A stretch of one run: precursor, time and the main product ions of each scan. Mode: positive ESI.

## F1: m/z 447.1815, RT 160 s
110.071 : 5
120.078 : 5
129.102 : 9
428.858 : 5
445.168 : 17
447.183 : 100

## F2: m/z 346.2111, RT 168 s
124.078 : 9
150.090 : 9
152.109 : 7
176.108 : 12
261.160 : 4
344.194 : 100

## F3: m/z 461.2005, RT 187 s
84.083 : 1
120.077 : 1
129.101 : 1
130.050 : 1
139.113 : 2
162.024 : 2
175.115 : 1
179.049 : 1
190.126 : 1
285.130 : 2
459.185 : 17
461.201 : 100

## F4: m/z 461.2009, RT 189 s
102.091 : 2
129.102 : 3
130.048 : 3
139.112 : 11
162.022 : 3
177.034 : 5
179.049 : 8
196.115 : 4
217.082 : 2
288.068 : 2
308.091 : 3
459.127 : 2
459.185 : 21
461.203 : 100

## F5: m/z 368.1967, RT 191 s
178.124 : 3
194.047 : 5
283.143 : 13
292.128 : 4
368.196 : 100

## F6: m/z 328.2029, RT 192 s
81.071 : 16
84.081 : 18
99.043 : 12
102.092 : 18
115.040 : 11
123.118 : 37
143.095 : 42
145.051 : 71
159.066 : 16
202.109 : 100
203.114 : 14
216.124 : 28
227.141 : 18
245.151 : 19

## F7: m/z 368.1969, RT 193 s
86.098 : 11
120.081 : 5
123.118 : 5
143.119 : 8
156.076 : 6
171.115 : 5
202.109 : 7
283.145 : 17
368.197 : 100

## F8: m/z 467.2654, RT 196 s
124.079 : 2
139.113 : 3
179.048 : 2
190.124 : 3
297.157 : 2
382.212 : 43
383.216 : 9
467.267 : 100

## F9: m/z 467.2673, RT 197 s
190.123 : 3
297.162 : 2
382.214 : 54
383.217 : 13
467.267 : 100

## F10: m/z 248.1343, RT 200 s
67.056 : 6
86.992 : 5
89.007 : 11
109.103 : 13
127.113 : 8
159.085 : 100
160.089 : 4

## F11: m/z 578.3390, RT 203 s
110.073 : 4
129.106 : 10
179.052 : 5
493.283 : 10
494.278 : 7
578.340 : 100

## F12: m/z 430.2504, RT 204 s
99.045 : 6
102.092 : 6
115.041 : 12
123.118 : 17
159.067 : 28
216.126 : 100
217.130 : 13
242.142 : 5
430.252 : 13

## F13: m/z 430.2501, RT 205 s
81.072 : 5
99.046 : 7
102.092 : 7
115.040 : 11
123.119 : 22
159.068 : 37
202.109 : 7
216.126 : 100
217.128 : 9
242.142 : 5
430.251 : 9

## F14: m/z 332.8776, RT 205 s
81.072 : 14
84.083 : 18
99.046 : 19
102.092 : 21
115.042 : 13
123.118 : 45
143.096 : 39
145.052 : 62
156.104 : 11
159.067 : 46
202.110 : 100
216.126 : 75
245.153 : 14
250.157 : 10

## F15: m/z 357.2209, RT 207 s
81.071 : 13
99.046 : 28
102.094 : 19
115.041 : 25
123.118 : 49
143.096 : 54
145.052 : 34
156.105 : 11
159.067 : 75
202.110 : 81
216.126 : 100
217.130 : 14
250.157 : 11
324.222 : 13

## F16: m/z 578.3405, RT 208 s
86.098 : 4
110.071 : 3
120.081 : 5
129.107 : 5
136.079 : 3
157.105 : 3
578.341 : 100

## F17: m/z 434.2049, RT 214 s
76.023 : 10
127.115 : 17
130.054 : 10
159.088 : 100
160.090 : 12
162.025 : 16
179.051 : 29
184.119 : 7
202.131 : 25
233.063 : 7
287.148 : 25
288.153 : 6
305.164 : 7
359.173 : 7

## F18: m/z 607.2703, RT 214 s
86.099 : 4
129.105 : 6
209.131 : 3
604.359 : 4
605.191 : 3
607.270 : 100

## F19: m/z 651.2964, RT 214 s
129.104 : 2
184.074 : 2
359.183 : 1
475.230 : 3
649.285 : 9
651.296 : 100

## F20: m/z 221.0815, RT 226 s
131.064 : 20
132.072 : 52
147.060 : 45
148.067 : 59
149.068 : 4
180.041 : 100
181.040 : 7
182.038 : 7

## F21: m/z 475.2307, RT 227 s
84.083 : 4
102.094 : 13
123.121 : 8
128.116 : 4
173.134 : 5
202.114 : 5
285.188 : 5
403.206 : 18
404.211 : 5
472.781 : 5
473.305 : 4
475.231 : 100

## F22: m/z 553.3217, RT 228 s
84.081 : 5
129.106 : 6
137.083 : 4
184.080 : 7
481.277 : 6
528.295 : 4
550.313 : 20
550.815 : 11
551.293 : 8
553.323 : 100

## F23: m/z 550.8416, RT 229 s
89.063 : 51
120.085 : 61
129.107 : 100
133.092 : 39
159.080 : 45
184.079 : 39
437.259 : 49
481.274 : 42
548.345 : 57

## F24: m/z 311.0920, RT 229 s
92.052 : 19
108.048 : 31
154.066 : 10
155.073 : 8
156.016 : 44
156.082 : 100
157.085 : 7
173.063 : 8
218.030 : 10
230.087 : 4
245.112 : 13
311.092 : 22

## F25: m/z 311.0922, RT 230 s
92.053 : 18
108.048 : 37
154.066 : 10
155.074 : 8
156.017 : 41
156.082 : 100
157.085 : 7
173.064 : 6
218.031 : 8
230.088 : 4
245.112 : 13
311.092 : 19

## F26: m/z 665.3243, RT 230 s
84.085 : 3
120.086 : 3
129.107 : 6
184.080 : 2
187.112 : 2
242.151 : 2
311.092 : 4
333.076 : 4
353.170 : 2
355.060 : 6
385.069 : 2
392.258 : 2
663.311 : 34
665.324 : 100

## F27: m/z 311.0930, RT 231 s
92.053 : 21
108.048 : 37
154.067 : 10
155.074 : 8
156.017 : 40
156.083 : 100
157.086 : 6
173.065 : 8
218.031 : 8
230.089 : 4
245.113 : 11
311.093 : 18

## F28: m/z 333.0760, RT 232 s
93.059 : 4
108.049 : 7
109.053 : 4
137.050 : 12
154.068 : 3
155.078 : 3
156.018 : 7
156.082 : 16
177.056 : 5
202.117 : 3
241.103 : 3
311.093 : 5
324.091 : 4
333.076 : 100

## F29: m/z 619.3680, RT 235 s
129.107 : 8
331.967 : 10
353.969 : 8
393.987 : 19
413.994 : 14
415.990 : 14
456.006 : 20
476.015 : 29
478.009 : 42
540.029 : 100
541.029 : 7
558.039 : 44
616.360 : 15
619.369 : 71

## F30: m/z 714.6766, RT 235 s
84.084 : 24
86.100 : 37
102.059 : 22
104.057 : 21
110.075 : 18
129.107 : 100
136.081 : 41
149.081 : 19
186.131 : 19
187.151 : 36
215.147 : 23
260.116 : 50
373.205 : 21
661.437 : 17

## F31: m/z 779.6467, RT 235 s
84.084 : 31
86.100 : 48
102.059 : 26
104.057 : 29
129.107 : 100
136.081 : 32
186.131 : 26
187.151 : 49
215.147 : 32
260.116 : 88
373.205 : 35
661.436 : 29
725.962 : 42
726.462 : 28

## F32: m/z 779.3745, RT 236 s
84.084 : 27
86.100 : 33
102.059 : 22
104.057 : 34
129.107 : 100
136.081 : 31
149.080 : 30
187.151 : 39
215.148 : 24
260.117 : 76
373.205 : 26
661.437 : 21
725.961 : 30
726.462 : 27

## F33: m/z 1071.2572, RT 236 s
86.100 : 15
104.057 : 25
129.107 : 36
149.079 : 20
187.151 : 31
201.130 : 14
215.147 : 19
260.116 : 100
300.131 : 15
344.194 : 14
373.204 : 41
520.276 : 18
619.353 : 17
674.909 : 16

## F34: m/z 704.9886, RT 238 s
70.067 : 19
84.082 : 29
86.098 : 39
102.057 : 26
104.054 : 20
110.073 : 27
120.083 : 28
129.104 : 100
136.076 : 47
149.077 : 19
186.126 : 25
187.146 : 38
260.110 : 38
668.914 : 17

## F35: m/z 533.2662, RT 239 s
110.073 : 4
156.077 : 4
184.074 : 6
202.116 : 5
431.196 : 6
531.256 : 6
533.265 : 100

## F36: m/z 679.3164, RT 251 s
86.095 : 2
120.081 : 2
129.102 : 3
136.075 : 1
155.068 : 2
184.072 : 2
677.297 : 3
679.314 : 100

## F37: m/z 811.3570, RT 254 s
70.066 : 1
86.095 : 2
101.070 : 1
110.071 : 1
126.056 : 1
129.100 : 3
136.077 : 1
184.072 : 3
186.122 : 2
212.105 : 2
226.157 : 1
621.278 : 2
809.345 : 2
811.358 : 100

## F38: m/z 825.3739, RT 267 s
70.064 : 1
86.097 : 2
102.053 : 2
104.053 : 1
120.076 : 1
129.102 : 3
155.071 : 2
184.073 : 3
187.075 : 1
823.369 : 1
825.374 : 100

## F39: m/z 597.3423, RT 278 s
104.106 : 8
184.073 : 37
387.204 : 6
550.364 : 7
594.343 : 5
595.247 : 4
595.330 : 24
597.340 : 100

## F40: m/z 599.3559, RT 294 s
104.105 : 4
184.074 : 20
373.192 : 8
376.213 : 2
597.338 : 10
599.358 : 100

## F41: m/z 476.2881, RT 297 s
202.106 : 2
250.137 : 2
250.177 : 31
251.178 : 6
474.273 : 7
476.288 : 100

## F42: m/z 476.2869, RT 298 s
104.108 : 2
123.119 : 2
124.998 : 2
129.071 : 2
162.020 : 2
184.072 : 6
250.178 : 14
251.181 : 3
474.272 : 6
476.288 : 100

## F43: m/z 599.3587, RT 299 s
104.107 : 6
143.091 : 3
155.077 : 3
184.072 : 26
373.177 : 3
377.219 : 3
514.307 : 3
539.249 : 4
597.253 : 3
597.342 : 5
599.357 : 100

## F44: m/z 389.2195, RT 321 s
387.211 : 2
389.219 : 100

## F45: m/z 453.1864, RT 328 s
133.065 : 5
184.075 : 10
453.187 : 100

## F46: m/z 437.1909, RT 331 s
184.071 : 10
369.197 : 5
435.241 : 5
437.192 : 100

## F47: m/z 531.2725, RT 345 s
119.085 : 100
120.088 : 11
133.064 : 14
135.079 : 6
263.127 : 10

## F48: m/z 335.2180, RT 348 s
105.071 : 5
117.070 : 6
145.101 : 6
184.072 : 6
294.238 : 6
335.218 : 100

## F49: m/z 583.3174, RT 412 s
95.083 : 5
98.984 : 8
109.101 : 5
155.008 : 100
156.012 : 4
184.071 : 36
217.104 : 14
267.267 : 10
313.270 : 17
341.302 : 34
342.308 : 7
421.276 : 6
441.318 : 6
526.281 : 4

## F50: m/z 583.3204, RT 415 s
95.084 : 5
98.983 : 14
155.009 : 100
156.013 : 4
184.071 : 57
186.110 : 11
217.104 : 5
267.265 : 7
268.268 : 4
317.059 : 6
341.302 : 35
342.304 : 8
421.265 : 6
477.227 : 6

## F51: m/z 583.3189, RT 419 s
155.009 : 23
184.071 : 100
185.074 : 5
341.299 : 10
580.386 : 5

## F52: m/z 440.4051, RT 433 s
86.097 : 5
102.089 : 16
123.115 : 9
184.072 : 37
283.261 : 80
284.263 : 18
300.286 : 20
301.289 : 4
340.318 : 100
341.320 : 27
342.325 : 5
440.405 : 62

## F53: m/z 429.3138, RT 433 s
125.000 : 3
133.101 : 2
163.013 : 2
184.071 : 10
384.320 : 13
385.326 : 2
429.314 : 100

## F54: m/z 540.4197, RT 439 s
102.090 : 8
104.106 : 7
123.115 : 20
184.071 : 30
283.259 : 32
284.262 : 7
300.286 : 4
340.318 : 100
341.319 : 21
366.334 : 7
538.380 : 7
540.421 : 29

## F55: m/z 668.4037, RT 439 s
137.058 : 9
184.071 : 100
185.074 : 10
341.302 : 5
477.353 : 36
478.359 : 12
483.365 : 8

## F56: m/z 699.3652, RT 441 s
99.042 : 7
184.070 : 100
267.265 : 5
341.303 : 12
395.318 : 5
439.337 : 85
440.340 : 28
463.335 : 9

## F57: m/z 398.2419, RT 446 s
124.999 : 6
184.071 : 13
313.198 : 5
337.204 : 6
339.215 : 6
352.357 : 9
357.223 : 5
398.242 : 100

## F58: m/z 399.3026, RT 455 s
175.012 : 1
184.072 : 2
185.131 : 1
311.279 : 1
337.204 : 1
351.266 : 1
352.357 : 1
399.303 : 100

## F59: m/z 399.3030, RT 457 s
95.086 : 1
110.058 : 2
157.099 : 1
175.014 : 3
184.069 : 6
231.074 : 1
311.291 : 2
331.212 : 1
339.214 : 1
351.268 : 1
399.304 : 100

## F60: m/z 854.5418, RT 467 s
184.070 : 100
185.073 : 5
671.477 : 8
672.480 : 4
795.468 : 11
796.474 : 5
852.525 : 6
854.544 : 16

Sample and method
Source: Mus musculus
Mass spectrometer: impact
Preparation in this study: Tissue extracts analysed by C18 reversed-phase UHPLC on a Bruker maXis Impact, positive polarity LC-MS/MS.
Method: C18 RP-UHPLC positive maXis Impact
Treatment: Candida colonization
Material: uterus
